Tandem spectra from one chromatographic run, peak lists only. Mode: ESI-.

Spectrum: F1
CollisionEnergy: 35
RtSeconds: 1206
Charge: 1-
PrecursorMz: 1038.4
mz_array: [352.2, 410.1, 428.3, 591.3, 684.3, 685.4, 720.4, 795.5, 812.5, 813.4, 830.4, 906.5, 923.5, 976.5, 1002.5, 1003.5, 1020.4, 1021.4]
intensity_array: [9, 3, 3, 7, 3, 4, 3, 3, 3, 5, 4, 4, 32, 3, 4, 6, 100, 43]

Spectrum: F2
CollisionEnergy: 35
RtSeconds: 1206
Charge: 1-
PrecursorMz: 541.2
mz_array: [196.9, 505.3]
intensity_array: [2, 100]

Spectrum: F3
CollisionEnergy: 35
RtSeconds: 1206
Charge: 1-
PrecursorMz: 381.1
mz_array: [199.2, 343.1, 344.2, 345.1]
intensity_array: [1, 100, 12, 9]

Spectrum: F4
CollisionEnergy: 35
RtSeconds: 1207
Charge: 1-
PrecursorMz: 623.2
mz_array: [279.0, 505.2, 507.2, 547.7, 604.7]
intensity_array: [6, 100, 1, 1, 1]

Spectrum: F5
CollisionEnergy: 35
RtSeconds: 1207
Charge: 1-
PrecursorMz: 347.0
mz_array: [150.9, 181.1, 193.0, 211.0, 212.1, 242.0, 247.9, 285.2, 302.3, 311.1, 328.3, 329.1]
intensity_array: [4, 1, 3, 100, 2, 3, 2, 1, 2, 1, 5, 2]

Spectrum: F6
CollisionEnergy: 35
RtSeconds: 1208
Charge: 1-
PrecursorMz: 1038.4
mz_array: [352.3, 410.3, 428.3, 481.3, 591.3, 685.4, 795.3, 812.5, 813.4, 830.5, 905.6, 906.5, 923.5, 976.5, 1002.5, 1003.5, 1020.5, 1021.4]
intensity_array: [5, 2, 3, 2, 6, 3, 3, 2, 6, 3, 1, 3, 25, 2, 4, 3, 100, 38]

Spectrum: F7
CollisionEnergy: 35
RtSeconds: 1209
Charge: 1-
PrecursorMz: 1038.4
mz_array: [352.2, 410.4, 591.4, 685.3, 795.5, 813.5, 814.5, 830.5, 906.5, 907.5, 923.5, 924.5, 1002.4, 1003.5, 1004.6, 1020.5, 1021.5, 1022.4]
intensity_array: [8, 3, 7, 4, 4, 6, 4, 4, 6, 3, 24, 18, 5, 6, 3, 73, 100, 26]

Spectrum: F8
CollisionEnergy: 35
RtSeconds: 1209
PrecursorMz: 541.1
mz_array: [197.0, 505.2]
intensity_array: [1, 100]

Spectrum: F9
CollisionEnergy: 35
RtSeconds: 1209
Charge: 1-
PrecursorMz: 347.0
mz_array: [150.9, 177.1, 192.9, 210.9, 212.0, 242.0, 328.3]
intensity_array: [4, 1, 3, 100, 2, 2, 2]

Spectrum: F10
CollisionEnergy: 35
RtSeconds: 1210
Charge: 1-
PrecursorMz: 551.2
mz_array: [283.1, 306.0, 433.1, 484.3, 488.5, 505.2, 515.3, 542.9]
intensity_array: [2, 1, 1, 1, 1, 100, 3, 2]

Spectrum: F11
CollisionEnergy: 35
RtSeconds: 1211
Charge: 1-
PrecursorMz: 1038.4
mz_array: [352.2, 410.3, 428.3, 591.5, 684.4, 685.4, 720.4, 795.4, 812.4, 813.4, 830.5, 906.5, 923.5, 976.4, 1002.5, 1003.5, 1020.5, 1021.5]
intensity_array: [7, 4, 4, 6, 3, 3, 3, 3, 3, 4, 5, 6, 32, 3, 4, 5, 100, 41]

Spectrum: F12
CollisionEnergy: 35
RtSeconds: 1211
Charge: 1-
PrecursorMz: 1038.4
mz_array: [352.2, 353.3, 410.2, 428.3, 591.5, 592.5, 685.3, 795.4, 812.5, 813.4, 907.5, 923.5, 924.6, 1003.5, 1004.5, 1020.5, 1021.4, 1022.5]
intensity_array: [7, 3, 3, 3, 6, 3, 4, 3, 3, 6, 4, 18, 21, 6, 3, 53, 100, 29]

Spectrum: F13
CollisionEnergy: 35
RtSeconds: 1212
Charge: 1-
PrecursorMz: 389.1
mz_array: [274.3, 277.2, 317.0, 331.1, 343.2, 345.2, 352.8, 359.0, 370.3, 371.2, 372.1]
intensity_array: [1, 2, 1, 2, 100, 1, 1, 1, 1, 7, 1]

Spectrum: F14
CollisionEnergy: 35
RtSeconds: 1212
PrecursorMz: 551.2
mz_array: [206.0, 369.1, 437.2, 439.2, 453.1, 461.2, 505.2, 520.4]
intensity_array: [1, 6, 1, 1, 2, 1, 100, 3]

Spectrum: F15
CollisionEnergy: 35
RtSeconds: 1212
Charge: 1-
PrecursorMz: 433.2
mz_array: [243.1, 274.1, 317.2, 318.2, 343.2, 389.2, 397.2, 415.3]
intensity_array: [1, 1, 1, 1, 100, 2, 4, 2]

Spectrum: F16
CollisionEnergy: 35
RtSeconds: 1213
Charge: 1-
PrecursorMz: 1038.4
mz_array: [352.3, 410.2, 428.2, 591.4, 685.3, 720.3, 813.4, 830.5, 906.5, 907.4, 923.5, 924.5, 976.5, 1002.5, 1003.4, 1020.5, 1021.5, 1022.5]
intensity_array: [8, 4, 4, 6, 5, 3, 7, 3, 6, 3, 26, 16, 3, 4, 6, 90, 100, 27]

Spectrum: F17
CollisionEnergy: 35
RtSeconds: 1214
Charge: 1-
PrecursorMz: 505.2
mz_array: [161.1, 178.9, 221.0, 262.4, 263.0, 280.9, 322.2, 325.1, 340.8, 343.1, 408.1, 415.2, 437.4, 449.0, 449.9, 459.1, 469.3, 487.2]
intensity_array: [55, 50, 58, 6, 26, 16, 6, 100, 7, 11, 8, 5, 6, 5, 11, 32, 10, 10]

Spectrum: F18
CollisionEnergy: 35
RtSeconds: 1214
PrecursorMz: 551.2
mz_array: [206.0, 282.9, 348.4, 367.0, 368.0, 369.1, 389.6, 501.4, 505.3, 506.4, 513.1, 515.2, 532.5, 541.2]
intensity_array: [1, 2, 1, 1, 1, 5, 1, 2, 100, 1, 1, 1, 2, 1]

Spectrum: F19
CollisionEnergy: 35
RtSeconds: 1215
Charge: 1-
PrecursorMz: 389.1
mz_array: [277.5, 299.4, 330.3, 331.2, 343.1, 345.2, 351.1, 358.6, 370.6, 371.4]
intensity_array: [1, 2, 1, 1, 100, 1, 1, 1, 3, 2]

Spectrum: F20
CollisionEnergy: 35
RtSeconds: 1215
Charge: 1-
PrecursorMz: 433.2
mz_array: [274.2, 316.9, 318.1, 343.1, 389.4, 397.0, 398.0, 415.3]
intensity_array: [1, 1, 5, 100, 2, 6, 1, 4]

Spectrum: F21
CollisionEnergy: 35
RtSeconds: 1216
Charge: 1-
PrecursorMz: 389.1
mz_array: [195.0, 273.4, 274.2, 291.0, 299.3, 343.2, 345.4, 353.1, 371.3]
intensity_array: [2, 2, 1, 1, 1, 100, 2, 4, 1]

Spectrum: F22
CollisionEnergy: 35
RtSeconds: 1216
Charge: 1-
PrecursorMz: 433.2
mz_array: [318.3, 343.2, 389.4, 397.1, 415.3]
intensity_array: [3, 100, 2, 6, 4]

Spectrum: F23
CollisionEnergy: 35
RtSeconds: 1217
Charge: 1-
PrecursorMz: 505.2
mz_array: [161.0, 163.1, 179.0, 221.0, 263.0, 280.9, 322.9, 325.3, 341.0, 343.3, 437.6, 449.0, 449.9, 459.0, 469.3, 486.2, 487.1, 496.2]
intensity_array: [75, 4, 100, 70, 17, 43, 9, 85, 11, 28, 7, 16, 16, 42, 7, 9, 9, 4]

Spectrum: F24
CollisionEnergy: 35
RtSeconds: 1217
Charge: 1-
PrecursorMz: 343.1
mz_array: [101.0, 113.0, 114.0, 118.9, 120.0, 130.8, 143.1, 144.0, 149.0, 161.0, 162.0, 163.0, 164.1, 179.0, 180.0, 181.2, 283.1, 284.0]
intensity_array: [6, 12, 7, 18, 3, 6, 13, 5, 5, 15, 7, 3, 4, 100, 38, 2, 7, 3]

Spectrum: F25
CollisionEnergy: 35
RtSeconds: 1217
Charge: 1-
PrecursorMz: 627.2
mz_array: [282.9, 455.2, 457.4, 581.2, 591.3]
intensity_array: [2, 1, 1, 1, 100]

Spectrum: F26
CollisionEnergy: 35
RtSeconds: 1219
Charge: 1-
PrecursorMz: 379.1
mz_array: [267.2, 343.2]
intensity_array: [2, 100]

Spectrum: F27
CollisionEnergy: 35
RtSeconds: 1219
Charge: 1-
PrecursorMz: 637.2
mz_array: [255.0, 293.1, 298.0, 325.4, 343.4, 369.2, 380.2, 500.4, 505.3, 506.4, 540.0, 547.0, 577.5, 580.1, 591.3, 594.3, 602.9, 619.2]
intensity_array: [7, 14, 4, 6, 4, 18, 9, 4, 23, 22, 5, 11, 4, 7, 100, 8, 15, 10]

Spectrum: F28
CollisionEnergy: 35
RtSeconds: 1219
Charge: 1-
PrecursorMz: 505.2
mz_array: [161.0, 178.9, 221.1, 262.9, 280.8, 325.2, 340.6, 341.5, 343.3, 373.1, 374.8, 408.1, 428.5, 448.9, 459.2, 460.3, 486.8, 488.3]
intensity_array: [65, 76, 93, 9, 33, 100, 14, 15, 14, 8, 6, 8, 6, 16, 33, 8, 17, 6]

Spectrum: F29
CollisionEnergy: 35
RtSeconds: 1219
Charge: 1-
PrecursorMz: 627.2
mz_array: [591.3]
intensity_array: [100]

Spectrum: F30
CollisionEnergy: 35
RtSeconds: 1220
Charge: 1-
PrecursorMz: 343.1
mz_array: [100.8, 112.9, 113.9, 118.9, 119.9, 130.9, 142.9, 143.9, 148.9, 150.2, 161.0, 162.1, 163.1, 164.0, 178.9, 180.0, 284.1, 325.5]
intensity_array: [7, 15, 4, 17, 2, 8, 17, 8, 2, 2, 12, 5, 2, 1, 100, 31, 3, 2]

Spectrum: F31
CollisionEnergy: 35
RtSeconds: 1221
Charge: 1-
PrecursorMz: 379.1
mz_array: [267.3, 343.1]
intensity_array: [1, 100]

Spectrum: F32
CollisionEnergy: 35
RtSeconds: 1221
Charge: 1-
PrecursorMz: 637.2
mz_array: [289.3, 293.2, 369.1, 487.0, 501.3, 505.3, 506.3, 508.6, 524.2, 539.4, 553.0, 568.2, 591.2, 599.2, 599.8, 601.0, 601.6, 619.3]
intensity_array: [5, 19, 27, 5, 5, 10, 24, 15, 10, 15, 5, 6, 100, 10, 7, 24, 5, 9]

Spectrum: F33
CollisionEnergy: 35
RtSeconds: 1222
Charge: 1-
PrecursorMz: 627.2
mz_array: [455.2, 591.2]
intensity_array: [1, 100]

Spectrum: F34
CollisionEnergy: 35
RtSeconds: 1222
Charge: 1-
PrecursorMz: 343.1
mz_array: [100.9, 112.9, 113.9, 119.0, 120.0, 125.2, 130.9, 143.1, 144.0, 149.0, 149.9, 160.9, 161.9, 163.0, 179.0, 180.0, 181.0, 254.2]
intensity_array: [12, 17, 5, 16, 4, 3, 10, 13, 3, 3, 2, 13, 8, 3, 100, 27, 2, 2]

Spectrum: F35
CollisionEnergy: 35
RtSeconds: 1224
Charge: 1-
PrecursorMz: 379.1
mz_array: [267.1, 343.2]
intensity_array: [1, 100]

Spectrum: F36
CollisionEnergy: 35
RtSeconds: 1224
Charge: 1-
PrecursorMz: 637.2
mz_array: [288.8, 292.0, 293.2, 364.3, 369.2, 450.1, 505.3, 506.2, 519.1, 520.8, 539.4, 581.7, 584.5, 591.2, 594.9, 599.3, 601.2, 619.3]
intensity_array: [16, 10, 23, 7, 13, 6, 47, 24, 25, 4, 10, 7, 9, 100, 9, 5, 4, 25]

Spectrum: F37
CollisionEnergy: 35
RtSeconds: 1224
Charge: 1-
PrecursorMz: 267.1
mz_array: [135.0, 249.0]
intensity_array: [100, 2]

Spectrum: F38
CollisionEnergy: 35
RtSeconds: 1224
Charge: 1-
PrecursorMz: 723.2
mz_array: [347.2, 379.0, 505.2, 585.2, 591.5, 592.3, 607.2, 633.1, 641.6, 642.5, 664.7, 676.5, 677.2, 687.1, 692.5, 704.4, 705.2, 706.3]
intensity_array: [35, 49, 32, 19, 100, 26, 20, 38, 44, 32, 69, 21, 45, 47, 58, 50, 78, 42]

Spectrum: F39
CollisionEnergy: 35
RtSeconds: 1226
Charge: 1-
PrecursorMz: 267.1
mz_array: [134.9]
intensity_array: [100]

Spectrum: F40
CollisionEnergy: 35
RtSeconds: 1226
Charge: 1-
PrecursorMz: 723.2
mz_array: [335.3, 378.9, 381.0, 391.3, 491.2, 505.2, 564.9, 591.9, 608.6, 633.5, 649.3, 677.2, 685.2, 687.6, 701.4, 704.1, 705.4, 706.4]
intensity_array: [22, 58, 18, 30, 50, 100, 17, 86, 50, 93, 15, 16, 18, 20, 59, 61, 81, 24]

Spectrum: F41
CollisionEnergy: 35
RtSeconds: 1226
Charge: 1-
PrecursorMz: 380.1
mz_array: [268.1, 343.1, 344.2]
intensity_array: [1, 53, 100]

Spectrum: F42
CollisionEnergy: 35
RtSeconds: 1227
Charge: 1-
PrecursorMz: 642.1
mz_array: [287.0, 305.1, 323.1, 336.2, 385.1, 398.2, 403.0, 416.1, 432.2, 512.1, 530.1, 531.1, 544.1, 562.2, 574.8, 599.3, 606.4, 624.1]
intensity_array: [8, 16, 52, 32, 40, 97, 10, 9, 29, 11, 19, 9, 50, 69, 12, 42, 27, 100]

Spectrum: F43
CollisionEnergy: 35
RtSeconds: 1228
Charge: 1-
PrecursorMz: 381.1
mz_array: [131.1, 173.1, 343.1, 344.2, 345.2]
intensity_array: [1, 2, 100, 26, 9]

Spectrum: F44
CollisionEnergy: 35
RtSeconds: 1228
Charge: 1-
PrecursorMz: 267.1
mz_array: [134.9]
intensity_array: [100]

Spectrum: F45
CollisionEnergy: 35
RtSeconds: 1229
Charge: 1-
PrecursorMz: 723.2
mz_array: [378.4, 379.1, 439.4, 479.1, 480.1, 496.9, 505.3, 592.1, 625.1, 632.9, 639.5, 657.4, 665.1, 674.6, 677.1, 687.3, 704.5, 706.6]
intensity_array: [32, 100, 20, 6, 9, 8, 44, 14, 11, 10, 6, 28, 11, 20, 9, 58, 7, 6]

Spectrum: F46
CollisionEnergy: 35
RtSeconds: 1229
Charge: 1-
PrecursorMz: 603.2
mz_array: [241.1, 259.0, 341.0, 452.2, 466.6, 472.3, 505.2, 505.8, 513.2, 515.3, 541.2, 555.4, 559.3, 566.9, 568.6, 571.4, 584.7, 585.5]
intensity_array: [2, 100, 3, 3, 2, 2, 53, 2, 4, 2, 1, 1, 1, 8, 3, 1, 8, 12]

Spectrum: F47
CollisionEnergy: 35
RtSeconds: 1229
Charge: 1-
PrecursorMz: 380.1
mz_array: [267.2, 343.1, 344.2]
intensity_array: [1, 40, 100]

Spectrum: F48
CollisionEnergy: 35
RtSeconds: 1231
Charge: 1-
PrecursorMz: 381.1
mz_array: [173.0, 343.1, 344.2, 345.2]
intensity_array: [2, 100, 16, 8]

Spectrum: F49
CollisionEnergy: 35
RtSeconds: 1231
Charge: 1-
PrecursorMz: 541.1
mz_array: [505.2]
intensity_array: [100]

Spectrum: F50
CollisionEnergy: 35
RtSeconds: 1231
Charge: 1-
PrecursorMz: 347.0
mz_array: [151.0, 193.0, 211.0, 242.2, 249.1, 302.7, 316.2, 328.2, 329.1]
intensity_array: [6, 4, 100, 6, 4, 1, 1, 3, 2]

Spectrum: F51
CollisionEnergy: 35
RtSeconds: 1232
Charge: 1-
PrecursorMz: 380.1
mz_array: [268.1, 343.4, 344.2, 362.1]
intensity_array: [1, 27, 100, 1]

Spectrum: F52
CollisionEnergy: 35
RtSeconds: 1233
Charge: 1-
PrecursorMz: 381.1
mz_array: [173.1, 343.2, 344.2, 345.2]
intensity_array: [1, 100, 18, 10]

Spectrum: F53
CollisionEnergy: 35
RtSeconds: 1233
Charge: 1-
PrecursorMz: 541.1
mz_array: [259.2, 505.2]
intensity_array: [1, 100]

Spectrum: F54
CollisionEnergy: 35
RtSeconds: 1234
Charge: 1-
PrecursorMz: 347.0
mz_array: [150.9, 193.0, 211.0, 242.1, 249.3, 302.1, 328.2]
intensity_array: [5, 2, 100, 6, 2, 2, 4]

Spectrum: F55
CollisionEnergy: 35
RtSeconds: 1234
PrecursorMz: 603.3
mz_array: [241.1, 259.1, 259.8, 316.9, 395.0, 421.2, 505.3, 565.4, 567.3, 568.2, 584.7, 585.4]
intensity_array: [3, 100, 1, 1, 1, 1, 53, 3, 4, 1, 3, 7]

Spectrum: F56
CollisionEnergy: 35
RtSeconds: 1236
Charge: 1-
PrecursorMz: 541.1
mz_array: [259.2, 505.2]
intensity_array: [2, 100]

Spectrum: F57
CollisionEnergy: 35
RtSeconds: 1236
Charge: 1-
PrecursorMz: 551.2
mz_array: [369.1, 374.0, 433.2, 452.4, 478.8, 505.3, 533.3]
intensity_array: [4, 1, 2, 1, 1, 100, 2]

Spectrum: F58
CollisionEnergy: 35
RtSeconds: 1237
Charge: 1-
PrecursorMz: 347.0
mz_array: [151.0, 192.9, 211.1, 212.1, 242.1, 249.2, 303.2, 328.1, 329.2]
intensity_array: [4, 1, 100, 2, 4, 2, 1, 4, 3]

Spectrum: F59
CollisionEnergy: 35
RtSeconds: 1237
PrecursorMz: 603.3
mz_array: [199.0, 241.2, 259.1, 488.3, 505.2, 519.6, 543.2, 557.1, 559.4, 567.2, 584.3, 585.3]
intensity_array: [2, 7, 100, 2, 63, 1, 2, 4, 1, 4, 2, 5]

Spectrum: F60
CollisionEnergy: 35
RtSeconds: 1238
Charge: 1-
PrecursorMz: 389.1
mz_array: [299.2, 343.1, 345.1, 353.4, 359.1]
intensity_array: [1, 100, 2, 1, 1]

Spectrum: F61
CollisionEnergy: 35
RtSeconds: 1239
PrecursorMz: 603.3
mz_array: [215.2, 241.2, 259.1, 304.1, 345.4, 426.0, 505.3, 513.1, 557.0, 559.5, 585.4]
intensity_array: [1, 3, 100, 1, 2, 2, 45, 1, 1, 5, 6]

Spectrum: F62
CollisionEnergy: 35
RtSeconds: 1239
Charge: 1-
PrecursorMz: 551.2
mz_array: [282.9, 369.1, 453.6, 491.1, 501.7, 505.2, 515.1, 532.3, 533.3]
intensity_array: [1, 7, 1, 2, 2, 100, 1, 1, 5]

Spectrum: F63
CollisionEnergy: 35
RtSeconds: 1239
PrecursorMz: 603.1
mz_array: [209.2, 241.1, 259.1, 273.9, 385.2, 422.0, 505.2, 513.2, 541.2, 558.0, 559.0, 565.3, 569.3, 585.1, 593.8, 595.0]
intensity_array: [1, 4, 100, 1, 2, 2, 59, 1, 1, 2, 1, 1, 1, 6, 4, 3]

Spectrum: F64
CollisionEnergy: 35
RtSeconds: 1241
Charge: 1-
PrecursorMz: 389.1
mz_array: [343.2, 353.0, 370.2, 371.2]
intensity_array: [100, 1, 2, 2]

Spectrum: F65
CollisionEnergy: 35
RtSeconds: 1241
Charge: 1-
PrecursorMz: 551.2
mz_array: [369.1, 461.2, 505.2, 515.2, 533.2]
intensity_array: [2, 1, 100, 2, 2]

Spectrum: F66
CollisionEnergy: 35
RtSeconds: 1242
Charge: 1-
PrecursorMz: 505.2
mz_array: [160.1, 160.9, 179.0, 221.1, 263.0, 280.9, 322.0, 323.3, 325.1, 329.3, 341.0, 343.0, 393.2, 437.8, 459.1, 461.1, 469.3, 487.2]
intensity_array: [10, 60, 94, 51, 42, 31, 11, 8, 100, 6, 18, 7, 9, 10, 23, 6, 9, 10]

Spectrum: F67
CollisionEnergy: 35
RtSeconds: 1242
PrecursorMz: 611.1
mz_array: [193.1, 210.9, 267.1, 272.2, 306.4, 328.1, 343.3, 344.2, 346.9, 362.1, 386.1, 458.3, 476.1, 477.4, 499.2, 565.2, 567.8, 593.5]
intensity_array: [4, 16, 8, 1, 2, 12, 11, 5, 1, 17, 3, 6, 100, 1, 2, 3, 2, 4]

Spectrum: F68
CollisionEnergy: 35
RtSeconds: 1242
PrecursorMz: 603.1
mz_array: [241.0, 259.1, 325.5, 340.6, 341.8, 344.2, 390.4, 474.3, 488.5, 505.2, 512.4, 513.5, 542.9, 559.3, 565.0, 567.3, 584.3, 585.2]
intensity_array: [4, 100, 1, 1, 3, 1, 2, 1, 1, 69, 1, 2, 1, 2, 3, 2, 5, 7]

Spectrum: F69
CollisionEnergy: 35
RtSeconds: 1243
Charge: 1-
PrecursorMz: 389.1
mz_array: [299.0, 331.3, 343.1, 345.3, 351.0, 353.1, 371.1]
intensity_array: [1, 1, 100, 2, 1, 2, 2]

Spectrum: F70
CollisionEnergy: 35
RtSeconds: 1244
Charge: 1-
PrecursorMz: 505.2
mz_array: [143.0, 161.0, 179.0, 181.1, 221.1, 263.0, 280.9, 322.1, 325.2, 340.9, 343.3, 377.3, 437.7, 440.8, 459.1, 468.9, 486.3, 487.3]
intensity_array: [6, 57, 61, 10, 77, 26, 29, 5, 100, 11, 7, 8, 17, 7, 30, 11, 14, 16]

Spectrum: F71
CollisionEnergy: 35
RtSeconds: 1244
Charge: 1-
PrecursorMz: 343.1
mz_array: [100.9, 112.9, 114.0, 118.9, 119.8, 131.0, 143.0, 143.9, 148.9, 161.0, 162.1, 163.1, 179.0, 180.1, 259.1, 282.7, 283.9, 325.9]
intensity_array: [7, 23, 5, 15, 3, 4, 19, 7, 4, 17, 2, 3, 100, 31, 3, 2, 2, 2]

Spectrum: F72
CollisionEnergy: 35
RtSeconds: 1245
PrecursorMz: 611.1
mz_array: [193.0, 211.1, 267.2, 305.9, 328.1, 337.9, 343.1, 344.2, 347.1, 362.2, 458.2, 476.2, 482.2, 514.9, 565.3, 568.2, 573.5, 593.3]
intensity_array: [2, 19, 13, 4, 13, 2, 9, 3, 2, 16, 6, 100, 5, 2, 8, 2, 2, 2]

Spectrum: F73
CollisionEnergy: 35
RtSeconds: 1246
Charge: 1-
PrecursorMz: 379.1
mz_array: [259.1, 343.3]
intensity_array: [1, 100]

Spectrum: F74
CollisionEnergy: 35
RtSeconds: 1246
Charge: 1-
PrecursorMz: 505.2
mz_array: [161.0, 179.0, 180.9, 221.0, 263.0, 280.9, 323.0, 325.2, 341.0, 343.2, 440.0, 441.6, 448.7, 459.3, 469.0, 470.5, 486.7, 487.3]
intensity_array: [73, 51, 8, 37, 32, 29, 6, 100, 21, 21, 6, 6, 8, 25, 3, 3, 4, 8]

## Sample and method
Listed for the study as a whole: food metagenome, blank sample
MS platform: LTQ-FT (Thermo Fisher Scientific)
This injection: organism: food metagenome; food: Pork hum
Dataset: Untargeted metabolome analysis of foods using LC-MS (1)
